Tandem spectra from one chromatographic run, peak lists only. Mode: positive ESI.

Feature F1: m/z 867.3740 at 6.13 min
peak_mz: [437.1932, 438.1944, 453.1672, 454.1706, 455.1672]
ab: [14, 4, 100, 34, 15]

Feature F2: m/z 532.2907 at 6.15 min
peak_mz: [95.0525, 118.0873, 119.0863, 120.0829, 122.0932, 135.0798, 145.0755, 158.0183, 159.0796, 170.1577, 220.1264, 225.1689, 226.1544, 232.2638, 233.1614, 248.9338, 254.2183, 271.1374, 315.9221, 319.1279, 347.8438, 365.0356, 368.9199, 437.1934, 437.2703, 438.2001, 439.2000, 440.2036]
ab: [5, 6, 12, 3, 4, 4, 4, 3, 3, 4, 4, 4, 3, 4, 3, 4, 4, 4, 4, 4, 4, 4, 3, 100, 4, 62, 13, 4]

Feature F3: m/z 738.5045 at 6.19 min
peak_mz: [135.0015, 162.0493, 203.1196, 217.1369, 240.0811, 281.8432, 312.7850, 371.7927, 382.0741, 411.2324, 423.2065, 437.1873, 438.1980, 439.2059, 453.1649, 457.0521, 458.5578, 497.1781, 513.1328, 568.9245, 570.0061, 583.1086, 584.5688, 602.9756, 628.9352, 648.8981, 649.1513, 738.5003]
ab: [13, 17, 13, 18, 18, 16, 13, 14, 14, 18, 13, 100, 38, 14, 13, 14, 16, 13, 13, 13, 14, 13, 13, 14, 14, 13, 13, 31]

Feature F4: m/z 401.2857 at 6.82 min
peak_mz: [82.9788, 100.9415, 100.9955, 107.0716, 119.0827, 147.0838, 151.1473, 163.0705, 183.0551, 184.9940, 185.1374, 188.9408, 202.1035, 217.0751, 228.9096, 232.1512, 284.2709, 296.2932, 297.2957, 311.1874, 311.2817, 312.1942, 342.1348, 353.2211, 399.1674, 399.2071, 399.6759, 401.2877]
ab: [11, 10, 6, 11, 9, 10, 9, 7, 6, 8, 9, 7, 8, 8, 9, 7, 6, 15, 15, 13, 8, 7, 7, 6, 6, 9, 6, 100]

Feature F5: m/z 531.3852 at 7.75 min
peak_mz: [141.9532, 142.9378, 143.0163, 192.8934, 229.1714, 233.1914, 244.1732, 244.8727, 279.2292, 286.1275, 301.7321, 321.2332, 328.9103, 372.2524, 378.2249, 383.0146, 406.8817, 417.3376, 418.2397, 425.4747, 436.9337, 481.9026, 482.8194, 491.9610, 497.2840, 529.0781, 529.3159, 531.3859]
ab: [10, 9, 11, 7, 6, 12, 9, 7, 14, 7, 10, 7, 9, 7, 8, 6, 10, 6, 10, 9, 11, 9, 9, 8, 10, 10, 8, 100]

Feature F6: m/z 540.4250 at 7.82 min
peak_mz: [95.0837, 97.0727, 102.0903, 103.0354, 123.1201, 124.1218, 154.8751, 176.0683, 180.8964, 194.0242, 214.8373, 273.8243, 274.2719, 283.2662, 284.2868, 295.1761, 297.2357, 297.2803, 312.3242, 340.3190, 341.3264, 342.3248, 343.8615, 352.2430, 366.3342, 391.1692, 395.2807, 540.4306]
ab: [11, 15, 12, 13, 12, 18, 11, 10, 14, 14, 13, 12, 10, 26, 13, 13, 13, 13, 15, 100, 26, 11, 12, 12, 16, 11, 12, 23]

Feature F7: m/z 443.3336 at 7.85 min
peak_mz: [102.0993, 115.0393, 122.0271, 135.0221, 145.0465, 176.0630, 184.0705, 185.1509, 187.0710, 190.9573, 192.8492, 194.0741, 235.9039, 274.9011, 285.1028, 291.2275, 296.8999, 300.9487, 311.2887, 324.2186, 334.9549, 340.3162, 354.9231, 389.1038, 400.2325, 409.1503, 441.4120, 443.3334]
ab: [12, 9, 16, 8, 12, 8, 10, 11, 7, 7, 12, 11, 10, 13, 8, 13, 10, 8, 9, 9, 8, 8, 9, 9, 10, 8, 13, 100]

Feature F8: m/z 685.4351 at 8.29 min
peak_mz: [90.0612, 127.0585, 128.1116, 175.0359, 176.0605, 176.0816, 179.0670, 211.1386, 217.1544, 233.1794, 274.0582, 283.1428, 297.9664, 327.2362, 345.0055, 352.2694, 353.0459, 353.2650, 353.9392, 354.2624, 355.2719, 376.2676, 381.0217, 468.0223, 574.1044, 594.8654, 611.9857, 685.4347]
ab: [11, 12, 10, 10, 10, 13, 10, 9, 9, 11, 9, 9, 9, 10, 12, 13, 8, 100, 12, 10, 24, 9, 12, 9, 10, 10, 10, 92]

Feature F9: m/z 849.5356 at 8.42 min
peak_mz: [118.0891, 155.1202, 205.0676, 225.0373, 301.1153, 303.3053, 308.8036, 313.2641, 353.2612, 354.2756, 423.1202, 439.9599, 487.1228, 497.2618, 515.2825, 519.2595, 520.2651, 521.2621, 537.3914, 549.4856, 550.4919, 635.4824, 700.1613, 708.9468, 805.0287, 808.0161, 824.0803, 846.4055]
ab: [17, 15, 11, 12, 11, 11, 12, 14, 11, 12, 12, 11, 12, 12, 13, 100, 56, 18, 13, 12, 14, 15, 12, 11, 12, 14, 14, 12]

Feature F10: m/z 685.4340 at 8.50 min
peak_mz: [60.9120, 107.8671, 150.9764, 196.8618, 242.2832, 251.2252, 266.7977, 267.0738, 278.2734, 312.8833, 325.2792, 353.2672, 354.2679, 358.8403, 415.2692, 417.2119, 438.2979, 465.3543, 479.1226, 501.2730, 511.6564, 515.3909, 517.6861, 592.1049, 656.4139, 665.4648, 668.7920, 685.4324]
ab: [10, 6, 8, 7, 7, 8, 8, 6, 7, 7, 7, 100, 32, 7, 6, 7, 7, 6, 7, 9, 9, 7, 7, 7, 7, 7, 7, 69]

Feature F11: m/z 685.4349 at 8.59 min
peak_mz: [64.0004, 168.9745, 219.2039, 227.2436, 277.9055, 286.8477, 297.0989, 305.2439, 308.3672, 311.0645, 339.3206, 353.2675, 354.1673, 355.2905, 357.1290, 362.2564, 383.8907, 396.7368, 421.9966, 447.2789, 448.4232, 460.0658, 467.3129, 491.8422, 521.8285, 554.2453, 609.4016, 685.4340]
ab: [15, 13, 12, 14, 12, 11, 13, 10, 13, 12, 10, 23, 11, 11, 12, 13, 10, 12, 15, 11, 16, 11, 10, 11, 10, 11, 11, 100]

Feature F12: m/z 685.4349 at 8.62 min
peak_mz: [175.1307, 176.0236, 176.0658, 177.0670, 177.1119, 201.0200, 205.0991, 282.0668, 333.2802, 340.2918, 353.2643, 354.2636, 357.2155, 358.0313, 373.2468, 395.2970, 398.0804, 425.9016, 430.0717, 433.5251, 459.2945, 473.3574, 493.4264, 589.8435, 670.8967, 682.3970, 683.4723, 685.4333]
ab: [10, 8, 9, 8, 9, 9, 13, 8, 11, 8, 10, 11, 7, 8, 10, 9, 8, 10, 10, 8, 8, 10, 8, 10, 11, 8, 8, 100]

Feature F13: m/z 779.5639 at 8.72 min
peak_mz: [137.1323, 175.1358, 176.0669, 239.2222, 267.2588, 274.8055, 314.2771, 340.2878, 349.0677, 374.9689, 440.1266, 446.1946, 519.2746, 523.3746, 552.5334, 579.5084, 592.5400, 594.5450, 599.2026, 604.8899, 605.5381, 626.5338, 638.4875, 663.1639, 665.4594, 683.3365, 686.4334, 779.5552]
ab: [11, 11, 10, 10, 10, 10, 12, 13, 9, 11, 10, 10, 14, 9, 9, 9, 9, 9, 14, 11, 9, 10, 9, 12, 9, 9, 13, 100]

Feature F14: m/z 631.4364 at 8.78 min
peak_mz: [115.0778, 123.1122, 170.9753, 175.1356, 184.8914, 194.0202, 201.0002, 203.1053, 214.2431, 234.1334, 242.8425, 283.2665, 283.9293, 285.2741, 304.1161, 329.0907, 333.1965, 350.2165, 353.2288, 357.1379, 363.8699, 377.2900, 409.0379, 462.9141, 531.4769, 613.4666, 629.4023, 631.4385]
ab: [10, 6, 6, 9, 6, 9, 7, 7, 6, 8, 16, 6, 7, 7, 6, 8, 6, 7, 9, 7, 7, 7, 11, 7, 7, 9, 6, 100]

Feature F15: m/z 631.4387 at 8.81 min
peak_mz: [118.0999, 126.0520, 133.0887, 134.9990, 137.1300, 144.0594, 157.1197, 184.9454, 208.0016, 219.0949, 229.1022, 235.1901, 242.8486, 284.2748, 285.2674, 306.9409, 313.3053, 356.0214, 382.8941, 503.3134, 560.3458, 589.3410, 601.1653, 609.3375, 628.3962, 628.5209, 629.4133, 631.4388]
ab: [10, 7, 11, 8, 8, 8, 7, 11, 8, 7, 8, 10, 21, 10, 8, 10, 11, 8, 8, 7, 10, 8, 8, 8, 8, 9, 8, 100]

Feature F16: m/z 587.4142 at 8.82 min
peak_mz: [101.0595, 103.0355, 120.1546, 184.8806, 185.8847, 280.9059, 285.2607, 305.1534, 313.2736, 327.2396, 330.1734, 344.3779, 370.1497, 371.8498, 388.6845, 394.3763, 431.9575, 441.3077, 459.3197, 467.3857, 516.7094, 536.8431, 569.3698, 582.2203, 585.3733, 585.4722, 585.8811, 587.4127]
ab: [10, 7, 8, 9, 8, 6, 13, 10, 6, 6, 10, 12, 8, 6, 6, 10, 8, 7, 8, 9, 10, 8, 7, 7, 11, 7, 8, 100]

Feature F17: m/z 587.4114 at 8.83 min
peak_mz: [110.0938, 135.0013, 183.1520, 185.8874, 228.1433, 241.1601, 263.1184, 284.1269, 285.2706, 300.1147, 331.1746, 348.2177, 413.2863, 432.9784, 443.3228, 461.3455, 489.1078, 515.3545, 525.3032, 537.4097, 539.3008, 549.4909, 562.8754, 578.0306, 582.9879, 584.6498, 585.7462, 587.4126]
ab: [4, 6, 5, 5, 6, 5, 6, 7, 5, 5, 7, 5, 5, 6, 4, 4, 5, 6, 4, 5, 4, 5, 4, 4, 4, 4, 5, 100]

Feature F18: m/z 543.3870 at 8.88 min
peak_mz: [144.0763, 163.0505, 170.9859, 175.0335, 177.1147, 188.9657, 204.9114, 211.8760, 256.2612, 269.1671, 269.2225, 283.2903, 284.3016, 285.2808, 287.1208, 287.1495, 299.0417, 311.2996, 317.2485, 341.3086, 356.0857, 358.0578, 365.3584, 431.3422, 540.5352, 541.3887, 541.5338, 543.3873]
ab: [9, 6, 6, 6, 7, 6, 6, 7, 11, 8, 6, 9, 8, 7, 7, 6, 5, 6, 9, 5, 5, 6, 9, 6, 10, 8, 7, 100]

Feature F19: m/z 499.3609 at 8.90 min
peak_mz: [94.8722, 158.0206, 172.9565, 175.0307, 176.0579, 191.0976, 223.9711, 234.2278, 242.0625, 284.2611, 316.1868, 334.2897, 359.2020, 361.2205, 366.0803, 388.0853, 409.1989, 412.1801, 443.2980, 457.2815, 470.1621, 493.3467, 495.0128, 496.3361, 497.2001, 497.2754, 497.3685, 499.3584]
ab: [8, 6, 5, 7, 9, 5, 4, 6, 6, 8, 6, 4, 9, 9, 7, 4, 6, 6, 6, 5, 6, 4, 3, 4, 5, 5, 5, 100]

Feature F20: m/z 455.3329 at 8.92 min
peak_mz: [110.0709, 115.0437, 140.0648, 147.1177, 170.1186, 184.0976, 186.0475, 224.1972, 251.1212, 253.1351, 270.0710, 283.2632, 284.0869, 329.1348, 331.2146, 349.1905, 374.3497, 375.1655, 383.1822, 384.3660, 412.2890, 413.2704, 415.0060, 416.2056, 419.3098, 435.3273, 453.3156, 455.3325]
ab: [5, 6, 4, 6, 5, 6, 4, 5, 4, 7, 6, 4, 4, 6, 6, 4, 5, 5, 4, 4, 4, 6, 5, 5, 3, 3, 4, 100]

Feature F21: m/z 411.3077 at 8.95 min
peak_mz: [84.0908, 94.0260, 95.0814, 98.9859, 111.1245, 136.0682, 164.0570, 174.9859, 186.1071, 188.0103, 189.0201, 192.1349, 202.0980, 212.0027, 220.1614, 221.1802, 250.1847, 251.1841, 279.2159, 281.1359, 291.1225, 339.3498, 341.2346, 344.7432, 370.3601, 371.1640, 404.3035, 411.3038]
ab: [12, 9, 15, 13, 11, 14, 6, 8, 11, 16, 8, 14, 12, 10, 10, 17, 12, 10, 8, 7, 12, 8, 6, 7, 5, 10, 6, 100]

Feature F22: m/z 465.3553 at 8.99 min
peak_mz: [107.0861, 121.1001, 123.1321, 132.1046, 134.9992, 151.1084, 159.0469, 171.9880, 184.8916, 187.0359, 188.0377, 194.0771, 237.1669, 256.1425, 282.0502, 313.2352, 353.2328, 354.2344, 355.2420, 368.3471, 394.1043, 395.2654, 448.3477, 461.7988, 462.4313, 463.2139, 463.3356, 465.3553]
ab: [17, 13, 16, 12, 15, 7, 9, 9, 8, 10, 14, 8, 12, 10, 10, 11, 8, 16, 8, 12, 8, 8, 7, 10, 7, 10, 8, 100]

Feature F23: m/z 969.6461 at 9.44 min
peak_mz: [87.0439, 233.1763, 340.2993, 341.3022, 341.3330, 342.3153, 391.2717, 418.9313, 497.4572, 551.3242, 566.5133, 605.5483, 608.5970, 631.2701, 681.8671, 685.4275, 687.4379, 701.0562, 732.9712, 789.8221, 806.5866, 855.3067, 868.8947, 932.8466, 947.8424, 960.1407, 967.3798, 969.6488]
ab: [6, 7, 7, 16, 7, 19, 7, 7, 6, 7, 7, 14, 7, 6, 7, 6, 7, 7, 8, 7, 7, 7, 7, 8, 7, 7, 6, 100]

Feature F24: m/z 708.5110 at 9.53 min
peak_mz: [131.0442, 137.0579, 174.0772, 184.0724, 267.2849, 268.9580, 284.8101, 301.1075, 308.8491, 313.2716, 396.9624, 420.8498, 430.2116, 448.6925, 465.3638, 471.3351, 495.2675, 497.2725, 516.7592, 551.3294, 552.3342, 586.3865, 607.3883, 608.4004, 608.4841, 663.4533, 664.4595, 691.7131]
ab: [11, 12, 12, 20, 14, 12, 12, 17, 12, 13, 13, 11, 13, 13, 13, 14, 51, 12, 14, 100, 24, 13, 28, 23, 12, 55, 18, 12]

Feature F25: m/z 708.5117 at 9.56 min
peak_mz: [87.0476, 117.0846, 184.0770, 194.1156, 262.0876, 280.8393, 284.2911, 313.2982, 353.2736, 437.7568, 439.2120, 443.4149, 453.3363, 495.2672, 496.2727, 515.3817, 538.2880, 551.3259, 551.5339, 552.3315, 553.3216, 607.3893, 607.5182, 607.8221, 608.4020, 609.4050, 663.4554, 664.4561]
ab: [15, 13, 12, 15, 15, 12, 13, 13, 17, 12, 17, 13, 14, 37, 49, 14, 14, 100, 13, 22, 19, 60, 15, 13, 45, 13, 75, 56]

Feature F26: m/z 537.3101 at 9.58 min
peak_mz: [91.9746, 109.1051, 153.0497, 161.1316, 162.9130, 175.0330, 175.1566, 176.0628, 184.1324, 184.8916, 207.0621, 227.0784, 231.2281, 253.2548, 254.2555, 256.2978, 292.8613, 299.3124, 300.9484, 301.1519, 304.3167, 335.3221, 390.7639, 404.2110, 482.3821, 498.2813, 531.7772, 537.3116]
ab: [3, 3, 3, 2, 2, 2, 3, 2, 2, 3, 3, 2, 3, 3, 3, 3, 3, 2, 2, 3, 3, 3, 2, 3, 3, 2, 3, 100]

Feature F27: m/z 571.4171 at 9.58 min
peak_mz: [129.0242, 173.1157, 175.0300, 277.9216, 294.9060, 295.1587, 304.8336, 309.8101, 312.3275, 314.2768, 333.2722, 341.3444, 342.3073, 343.3084, 347.2090, 354.8666, 403.1977, 406.1557, 425.3183, 451.0235, 461.9857, 486.9730, 529.4021, 531.5128, 569.3093, 569.3703, 569.5665, 571.4146]
ab: [5, 7, 4, 4, 5, 4, 4, 4, 8, 4, 4, 4, 5, 4, 5, 4, 6, 6, 4, 5, 4, 4, 5, 5, 8, 4, 4, 100]

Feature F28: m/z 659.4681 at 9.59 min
peak_mz: [87.0419, 115.0755, 133.0840, 189.0827, 213.9639, 242.8452, 291.8314, 312.2958, 338.2809, 339.8072, 345.1563, 363.1660, 376.2553, 439.2039, 455.0049, 477.3134, 495.2611, 496.0739, 496.2672, 533.3292, 551.3252, 551.7153, 552.3411, 603.4282, 607.3879, 626.1798, 657.1719, 659.4705]
ab: [10, 8, 9, 7, 7, 17, 9, 9, 9, 9, 9, 7, 7, 14, 8, 9, 100, 11, 9, 10, 49, 8, 8, 12, 24, 8, 13, 33]

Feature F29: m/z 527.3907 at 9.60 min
peak_mz: [86.0949, 99.0787, 133.0862, 151.0396, 162.0083, 184.8922, 228.9212, 235.2231, 243.1209, 243.1767, 271.9619, 284.8070, 296.2901, 309.0930, 313.3117, 317.3182, 347.0014, 351.2097, 371.2092, 383.1929, 394.2926, 413.3099, 457.3398, 488.3380, 523.4951, 524.0957, 524.3506, 527.3903]
ab: [5, 5, 5, 6, 6, 6, 5, 5, 7, 5, 5, 5, 6, 5, 6, 6, 4, 5, 5, 6, 4, 4, 7, 4, 4, 5, 5, 100]

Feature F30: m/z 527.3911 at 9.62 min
peak_mz: [133.1024, 136.0588, 141.0757, 184.8912, 199.0712, 217.0983, 217.1364, 230.8021, 238.9023, 243.1304, 265.1212, 266.1223, 308.2446, 376.9961, 381.3199, 413.2941, 419.3783, 422.4371, 465.3460, 480.7202, 483.2340, 486.6617, 489.2173, 498.8496, 523.2318, 525.2087, 525.3703, 527.3897]
ab: [3, 4, 4, 11, 4, 4, 4, 3, 3, 3, 4, 3, 3, 4, 3, 3, 3, 3, 2, 3, 3, 3, 3, 4, 3, 3, 4, 100]

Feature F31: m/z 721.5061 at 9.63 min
peak_mz: [132.0609, 162.0540, 195.0194, 195.0416, 231.1586, 297.1018, 342.7710, 398.2938, 420.2337, 430.2234, 465.4619, 495.2629, 551.3310, 552.3558, 554.3521, 590.3687, 593.2510, 603.1745, 607.3900, 608.3940, 630.6101, 663.4493, 665.4741, 684.4067, 684.6408, 685.4327, 702.1187, 721.5013]
ab: [14, 15, 12, 11, 11, 10, 11, 11, 11, 11, 12, 19, 26, 18, 11, 12, 11, 12, 24, 18, 11, 34, 17, 12, 13, 100, 12, 17]

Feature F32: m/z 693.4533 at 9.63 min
peak_mz: [185.0777, 185.8872, 190.9022, 209.0815, 233.1759, 239.2312, 243.8531, 246.2430, 265.1568, 283.2594, 299.2576, 329.2345, 339.3311, 349.1937, 391.2239, 397.1917, 437.2063, 437.2516, 438.8593, 483.3869, 494.0747, 505.3484, 507.3481, 549.5091, 607.3871, 691.3044, 691.9266, 693.4513]
ab: [11, 12, 13, 10, 12, 10, 9, 10, 9, 9, 9, 9, 10, 9, 10, 10, 14, 11, 9, 10, 9, 25, 13, 11, 11, 10, 11, 100]

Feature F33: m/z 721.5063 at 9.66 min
peak_mz: [115.0691, 120.9643, 136.0820, 149.0988, 149.1385, 153.0915, 164.0161, 308.2934, 384.7460, 416.2252, 428.9709, 441.2822, 473.2657, 494.5477, 495.2714, 496.2744, 510.8197, 531.1693, 551.3236, 552.3291, 595.5289, 596.9123, 607.3903, 608.4108, 609.4090, 663.4544, 664.4532, 685.4380]
ab: [16, 16, 17, 18, 17, 20, 16, 14, 18, 15, 19, 16, 14, 16, 24, 20, 19, 14, 33, 37, 17, 17, 26, 35, 18, 21, 52, 100]

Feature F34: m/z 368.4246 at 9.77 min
peak_mz: [82.0273, 95.0892, 124.1067, 135.1122, 183.1816, 269.1308, 272.9731, 285.9057, 286.3328, 304.8757, 312.8305, 324.3221, 325.1572, 325.3332, 326.9628, 328.1429, 330.2493, 341.2420, 349.3186, 351.1732, 368.4247]
ab: [10, 10, 5, 6, 8, 9, 9, 7, 7, 8, 8, 27, 7, 8, 6, 9, 8, 5, 10, 7, 100]

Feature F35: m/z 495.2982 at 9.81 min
peak_mz: [132.1043, 141.0167, 159.9755, 161.1342, 175.1304, 180.9043, 187.1524, 234.1271, 234.9186, 249.0743, 250.1830, 267.7658, 285.8113, 343.2975, 356.7829, 362.1840, 364.1729, 365.1029, 365.2891, 405.3630, 408.7923, 437.2451, 487.7104, 493.2180, 493.3018, 493.3769, 493.5387, 495.3002]
ab: [14, 8, 16, 12, 12, 8, 13, 10, 13, 8, 9, 9, 8, 10, 11, 10, 8, 8, 8, 11, 7, 11, 11, 9, 12, 8, 16, 100]

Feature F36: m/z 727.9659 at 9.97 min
peak_mz: [50.9025, 87.0408, 117.0911, 125.0897, 133.0888, 145.0872, 184.0787, 200.1218, 215.1421, 254.2812, 261.1665, 283.1694, 285.8082, 325.2751, 342.7640, 417.2361, 419.1875, 462.2855, 473.9973, 485.0191, 497.2353, 685.4360, 685.5616, 686.4405, 687.4386, 705.4204, 713.5912, 727.9691]
ab: [13, 23, 29, 13, 13, 14, 33, 24, 15, 11, 13, 15, 12, 14, 12, 13, 12, 11, 12, 11, 21, 100, 12, 65, 44, 12, 12, 21]

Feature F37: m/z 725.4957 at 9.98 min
peak_mz: [87.0433, 115.0734, 117.0949, 185.8874, 191.9117, 197.1184, 200.1223, 203.1274, 229.1396, 233.1700, 258.1634, 261.1654, 319.2044, 323.9895, 342.7712, 343.7742, 353.3121, 537.4603, 551.4918, 584.8132, 591.5048, 663.4377, 685.2761, 685.4336, 686.4380, 687.4608, 723.4453, 725.4915]
ab: [69, 18, 23, 16, 19, 31, 39, 26, 20, 14, 32, 24, 28, 15, 14, 14, 15, 15, 18, 15, 14, 22, 15, 100, 31, 22, 17, 22]

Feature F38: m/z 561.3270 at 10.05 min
peak_mz: [50.9337, 108.0777, 134.0214, 135.1145, 137.0974, 175.0278, 177.0482, 189.9943, 227.1445, 237.0564, 265.1375, 282.8282, 308.2238, 337.1632, 385.9379, 386.1722, 396.2653, 431.2263, 444.2440, 457.2810, 470.8084, 515.3138, 537.3635, 558.4375, 559.3851, 559.5111, 559.5732, 561.3268]
ab: [17, 24, 17, 16, 21, 14, 17, 17, 14, 18, 14, 21, 18, 16, 15, 15, 18, 16, 15, 16, 16, 19, 16, 34, 42, 84, 18, 100]

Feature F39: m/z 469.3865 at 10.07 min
peak_mz: [126.9440, 169.8618, 176.0656, 198.9619, 244.9969, 268.8111, 284.8141, 301.1417, 306.6866, 309.2856, 314.8129, 334.8456, 348.7482, 389.1233, 425.3514, 427.3011, 427.3339, 429.3458, 443.2891, 447.3499, 455.9258, 466.3073, 466.3674, 466.5091, 467.2651, 467.3235, 467.5272, 469.3868]
ab: [8, 6, 10, 6, 5, 8, 8, 11, 6, 13, 10, 7, 8, 6, 8, 6, 11, 9, 7, 8, 6, 7, 10, 6, 10, 11, 7, 100]

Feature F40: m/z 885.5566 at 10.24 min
peak_mz: [132.1000, 153.0648, 181.9516, 190.9026, 192.1378, 223.0706, 242.8551, 247.2710, 286.2355, 290.8515, 377.2401, 390.3131, 487.2418, 489.2888, 528.1097, 530.9871, 577.7017, 579.2891, 605.8297, 631.3245, 633.3250, 659.3513, 718.2513, 724.3858, 732.1514, 747.5206, 844.9727, 885.5530]
ab: [9, 9, 11, 7, 8, 9, 7, 8, 9, 9, 8, 9, 9, 9, 8, 9, 10, 7, 7, 14, 10, 7, 7, 8, 7, 7, 8, 100]

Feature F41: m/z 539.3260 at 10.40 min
peak_mz: [123.1145, 213.0060, 219.1953, 229.1597, 256.2610, 256.3112, 259.1548, 281.2977, 282.2795, 283.2747, 284.2681, 284.2933, 286.2457, 299.3215, 310.2799, 311.2942, 351.3189, 361.3492, 393.7415, 403.3253, 441.2196, 453.3454, 468.0012, 497.2758, 498.2837, 499.2769, 500.2796, 537.2614]
ab: [10, 11, 11, 13, 24, 10, 10, 14, 71, 30, 13, 18, 11, 10, 10, 14, 11, 12, 13, 10, 15, 10, 10, 100, 22, 42, 26, 24]

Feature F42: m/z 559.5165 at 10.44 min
peak_mz: [81.0347, 107.9683, 144.9819, 242.1521, 282.2736, 297.1364, 299.1101, 303.2292, 311.2924, 337.0284, 339.0020, 344.3300, 351.0092, 359.1942, 363.1780, 387.7406, 391.6531, 421.0210, 449.5477, 459.9547, 489.3322, 515.3193, 515.9731, 516.3119, 554.9988, 557.2960, 557.4409, 559.5178]
ab: [3, 4, 4, 4, 3, 3, 4, 3, 4, 3, 3, 4, 3, 3, 3, 3, 3, 3, 3, 4, 3, 6, 4, 3, 3, 3, 3, 100]

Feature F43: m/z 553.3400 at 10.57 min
peak_mz: [83.0856, 87.0438, 137.1367, 147.0643, 176.0624, 177.1088, 184.8888, 269.2444, 327.1984, 333.1848, 342.7743, 350.0074, 386.1365, 387.2467, 418.3893, 439.2171, 475.1873, 478.3820, 497.0200, 497.2786, 498.2830, 500.9692, 503.3837, 550.6260, 550.6996, 551.3623, 551.4011, 551.6306]
ab: [22, 17, 18, 17, 23, 19, 17, 17, 15, 17, 19, 15, 15, 16, 15, 15, 15, 16, 17, 100, 35, 16, 16, 65, 16, 18, 25, 63]

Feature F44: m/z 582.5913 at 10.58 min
peak_mz: [80.9469, 123.1163, 171.1023, 176.0640, 190.9034, 211.0602, 247.0295, 258.9203, 281.2990, 281.3387, 282.2798, 283.2843, 283.3261, 285.2097, 299.3022, 299.3402, 310.3069, 311.3233, 385.8084, 409.2542, 441.3319, 466.3539, 470.3506, 475.2802, 500.9915, 508.8442, 537.5325, 543.3978]
ab: [11, 12, 11, 10, 15, 11, 13, 10, 28, 16, 100, 36, 19, 13, 46, 11, 12, 10, 11, 13, 12, 13, 11, 10, 11, 14, 17, 10]

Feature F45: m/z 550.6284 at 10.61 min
peak_mz: [86.0986, 118.0954, 125.1340, 134.0166, 134.9997, 157.0895, 184.8884, 185.0749, 204.0551, 216.9167, 223.0819, 242.8513, 256.2690, 268.8336, 284.8130, 296.3380, 297.3279, 299.3434, 309.1315, 323.3132, 343.0800, 346.1947, 363.1644, 364.1271, 375.3034, 497.2760, 545.9404, 550.6261]
ab: [21, 17, 24, 20, 17, 15, 15, 13, 14, 16, 18, 17, 14, 19, 19, 15, 13, 14, 14, 18, 14, 16, 15, 14, 14, 29, 17, 100]

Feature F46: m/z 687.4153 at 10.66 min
peak_mz: [133.0853, 138.0583, 168.0354, 184.8916, 194.9995, 221.1125, 284.8113, 296.8970, 326.3022, 327.2149, 330.9220, 349.2986, 454.9977, 462.3502, 482.9949, 515.3734, 518.2612, 545.3152, 558.2686, 562.9943, 568.3654, 639.4835, 647.3751, 648.4073, 684.4539, 685.4315, 685.5666, 687.4166]
ab: [7, 9, 7, 9, 7, 7, 8, 8, 9, 7, 7, 8, 7, 8, 8, 7, 8, 9, 8, 9, 7, 8, 7, 11, 7, 34, 7, 100]

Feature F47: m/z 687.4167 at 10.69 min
peak_mz: [85.1002, 123.0969, 135.0039, 140.0697, 164.0802, 199.0212, 210.0512, 239.1181, 239.1950, 240.9630, 247.2367, 249.0686, 336.8173, 342.7682, 382.9764, 486.7069, 498.2783, 563.4615, 570.3719, 571.3837, 635.1828, 667.5750, 669.4135, 678.0630, 681.9509, 682.8286, 685.4363, 687.4149]
ab: [6, 7, 7, 7, 8, 6, 7, 7, 5, 5, 6, 6, 6, 5, 6, 6, 7, 5, 5, 6, 6, 6, 5, 6, 7, 6, 24, 100]

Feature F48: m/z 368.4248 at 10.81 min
peak_mz: [84.0452, 135.0059, 156.9851, 160.1064, 162.9106, 176.0683, 179.0669, 183.1869, 184.8832, 195.1334, 197.1295, 284.2944, 324.3232, 324.8668, 325.3284, 343.8504, 349.3240, 354.1408, 368.4238]
ab: [12, 7, 11, 11, 10, 10, 13, 15, 8, 12, 12, 8, 28, 5, 12, 6, 6, 9, 100]

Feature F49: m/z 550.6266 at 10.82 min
peak_mz: [132.9878, 135.0059, 175.0369, 176.0636, 184.8859, 215.0413, 223.1802, 229.1051, 245.1184, 248.8392, 252.1459, 297.1295, 298.0382, 312.0327, 324.2472, 326.2082, 356.0138, 367.9423, 401.0402, 420.2299, 499.5073, 524.4197, 545.4813, 547.2982, 547.3540, 547.4170, 547.4935, 550.6262]
ab: [9, 21, 15, 22, 12, 12, 11, 11, 11, 13, 14, 12, 9, 10, 11, 10, 14, 10, 13, 14, 14, 11, 14, 10, 9, 10, 10, 100]

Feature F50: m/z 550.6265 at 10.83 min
peak_mz: [120.1350, 135.0129, 138.0885, 164.9162, 175.0280, 176.0604, 177.1303, 184.8881, 184.9076, 202.0414, 249.9318, 263.1951, 290.7360, 306.0048, 330.2095, 355.1143, 358.0573, 364.9818, 419.1834, 437.1915, 492.5300, 507.3800, 517.3468, 531.3211, 548.4152, 548.5688, 549.0206, 550.6298]
ab: [13, 16, 17, 14, 10, 27, 12, 25, 14, 11, 12, 12, 12, 13, 14, 12, 11, 10, 13, 10, 10, 10, 10, 10, 30, 12, 12, 100]

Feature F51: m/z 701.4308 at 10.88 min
peak_mz: [87.0417, 117.0951, 157.0701, 173.0561, 175.1361, 186.1209, 204.1211, 226.9562, 242.2811, 244.9695, 246.1938, 250.9105, 267.1683, 325.2715, 325.3441, 350.8907, 400.2705, 517.7637, 562.4946, 644.3591, 646.3699, 677.7991, 679.4718, 688.8416, 698.9454, 699.3397, 699.4462, 701.4317]
ab: [6, 5, 5, 6, 14, 6, 6, 5, 5, 7, 6, 5, 6, 5, 5, 7, 8, 6, 7, 5, 7, 8, 5, 5, 18, 5, 10, 100]

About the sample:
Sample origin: Veillonella atypica
Instrument: maXis
Preparation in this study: Bacterial colonies grown on Todd Hewitt Agar, extracted and analysed by LC-MS on a maXis instrument.
Medium: Todd Hewitt Agar
Title: ref Bacteria Firmicutes Negativicutes Veillonellales Veillonellaceae Veillonella atypica RAQ012.mzXML
Tags: Reference, Bacteria
